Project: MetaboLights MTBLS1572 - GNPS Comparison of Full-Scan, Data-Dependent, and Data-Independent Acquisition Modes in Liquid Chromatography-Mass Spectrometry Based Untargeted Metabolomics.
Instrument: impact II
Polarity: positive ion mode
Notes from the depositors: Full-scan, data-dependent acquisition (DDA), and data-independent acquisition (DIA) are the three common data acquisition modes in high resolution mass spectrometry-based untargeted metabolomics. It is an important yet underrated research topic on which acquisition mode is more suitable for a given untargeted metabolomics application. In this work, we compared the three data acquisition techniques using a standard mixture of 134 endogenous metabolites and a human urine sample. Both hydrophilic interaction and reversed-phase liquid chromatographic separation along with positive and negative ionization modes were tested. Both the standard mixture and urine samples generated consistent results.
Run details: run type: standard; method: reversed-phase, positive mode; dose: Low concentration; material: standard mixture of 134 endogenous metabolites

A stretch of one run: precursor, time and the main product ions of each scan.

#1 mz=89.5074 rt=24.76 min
strong (>30%): 55.9343 72.9370 87.0042
medium (5-30%): 57.9351 59.9300 71.9398 77.9987 81.9375
weak (<5%): 53.9385 54.9371 70.9420

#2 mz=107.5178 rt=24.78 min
strong (>30%): 55.9342 72.9371 87.0041 96.0094 99.9481
medium (5-30%): 77.9988 81.9373 86.0064 90.9477
weak (<5%): 53.9389 70.9420 82.9964 95.0117 97.9527 100.9443 105.0146

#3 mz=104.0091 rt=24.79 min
strong (>30%): 56.9646 79.0179 88.0233 97.0285
medium (5-30%): 60.9864 62.9815 64.0153 70.0126 77.0166 78.9969 80.9927 86.0214 99.0035 100.9995

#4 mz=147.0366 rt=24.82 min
strong (>30%): 80.9928 99.0033 106.0044 124.0150
medium (5-30%): 55.9342 56.9420 60.9865 62.9287 62.9821 64.9274 64.9778 71.9288 72.9370 78.9970 82.9882 88.9927 90.9881 92.9840 97.0077 100.9987 104.0089 122.0194 142.0255
weak (<5%): 90.9479 120.9910 121.9660 123.9644 134.0114

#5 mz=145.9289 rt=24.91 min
strong (>30%): 80.9927 99.0038 106.0046 124.0154
medium (5-30%): 55.9344 60.9866 62.9291 62.9821 64.9778 72.9374 78.9970 82.9885 88.9930 90.9884 92.9845 97.0077 100.9994 104.0083 122.0196 134.0100 142.0262
weak (<5%): 56.9421 57.9344 64.9280 71.9293 110.9948 119.0103 121.9662

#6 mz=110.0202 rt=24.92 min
strong (>30%): 55.9344 72.9371 87.0042 96.0094 99.9482
medium (5-30%): 57.9347 77.9989 86.0067 90.9478
weak (<5%): 59.9301 70.9415 81.9376 82.9966 88.0047 95.0119 97.0096 100.9444 105.0149

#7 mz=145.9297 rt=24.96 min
strong (>30%): 80.9927 106.0047 124.0152
medium (5-30%): 55.9341 60.9865 62.9291 62.9821 64.9779 72.9368 78.9968 82.9882 88.9929 90.9886 92.9843 97.0076 99.0033 100.9988 104.0090 122.0194 142.0260
weak (<5%): 56.9421 57.9346 72.0810 90.9475 110.9953 120.9901 121.9662 134.0117

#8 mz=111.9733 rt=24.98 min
strong (>30%): 55.9342 72.9370 87.0041 96.0096 99.9482
medium (5-30%): 57.9347 77.9990 81.9375 88.0048 90.9478 97.0098 100.9441 106.0148 108.9585
weak (<5%): 59.9304 71.9292 82.9966 98.0075 105.0145 109.9437

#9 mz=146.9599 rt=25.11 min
strong (>30%): 80.9926 106.0045 124.0155
medium (5-30%): 60.9865 62.9819 64.9780 78.9972 82.9886 88.9929 90.9884 97.0077 99.0035 100.9994 104.0090 122.0195 142.0261
weak (<5%): 55.9342 56.9424 72.9376 92.9844 119.0107 120.9896 125.0185 134.0107

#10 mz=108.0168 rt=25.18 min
strong (>30%): 55.9342 72.9371 87.0042 96.0096 99.9482
medium (5-30%): 77.9990 81.9375 86.0071 90.9476 105.0155
weak (<5%): 57.9345 70.9415 82.9969 88.0048 95.0121 97.0106 97.9532 100.9452

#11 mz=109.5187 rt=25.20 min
strong (>30%): 55.9343 72.9373 87.0043 96.0096 99.9481
medium (5-30%): 57.9348 77.9988 86.0067 90.9478 97.0098 105.0153
weak (<5%): 53.9390 59.9302 70.9419 81.9379 88.0047 88.9522 95.0119 97.9531 100.9443 106.0156

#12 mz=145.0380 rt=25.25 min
strong (>30%): 80.9929 124.0152
medium (5-30%): 56.9419 60.9865 62.9822 64.9780 72.9370 78.9971 82.9883 84.9597 88.9925 90.9886 92.9838 97.0073 99.0036 100.9988 104.0086 106.0047 122.0187 134.0102 142.0259
weak (<5%): 55.9344

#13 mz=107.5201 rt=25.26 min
strong (>30%): 55.9343 72.9371 87.0042 96.0095 99.9480
medium (5-30%): 77.9989 86.0064 90.9478 95.0114 105.0152
weak (<5%): 70.9422 81.9373 82.9967 97.9531 100.9435

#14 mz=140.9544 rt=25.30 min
strong (>30%): 56.9420
medium (5-30%): 54.9466 55.9344 67.9351 72.9371 74.9528 90.9475 97.9689 113.9645 118.9431
weak (<5%): 57.9426 136.9536

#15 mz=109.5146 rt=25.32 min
strong (>30%): 55.9343 72.9372 87.0043 96.0095 99.9482
medium (5-30%): 57.9347 77.9986 81.9376 86.0066 90.9478 97.0096 105.0151
weak (<5%): 74.9979 88.0055 95.0124 97.9536 98.0071 100.9456 106.0162

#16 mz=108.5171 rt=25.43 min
strong (>30%): 55.9342 72.9371 87.0042 96.0094 99.9484
medium (5-30%): 57.9347 77.9988 86.0067 90.9476 95.0114 105.0150
weak (<5%): 56.9646 70.9418 81.9376 97.0105 100.9436

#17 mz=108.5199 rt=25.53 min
strong (>30%): 55.9344 72.9371 87.0042 96.0095 99.9483
medium (5-30%): 77.9991 86.0066 90.9476 97.0093 100.9437 105.0143
weak (<5%): 57.9352 95.0125

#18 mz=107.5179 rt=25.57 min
strong (>30%): 55.9343 72.9369 87.0042 96.0097 99.9482
medium (5-30%): 70.9421 77.9990 81.9384 86.0064 90.9476 105.0143

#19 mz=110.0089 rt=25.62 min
strong (>30%): 55.9343 72.9371 87.0042 96.0096 99.9481
medium (5-30%): 57.9348 70.9417 77.9990 86.0077 90.9480 97.0099 105.0147
weak (<5%): 88.0040
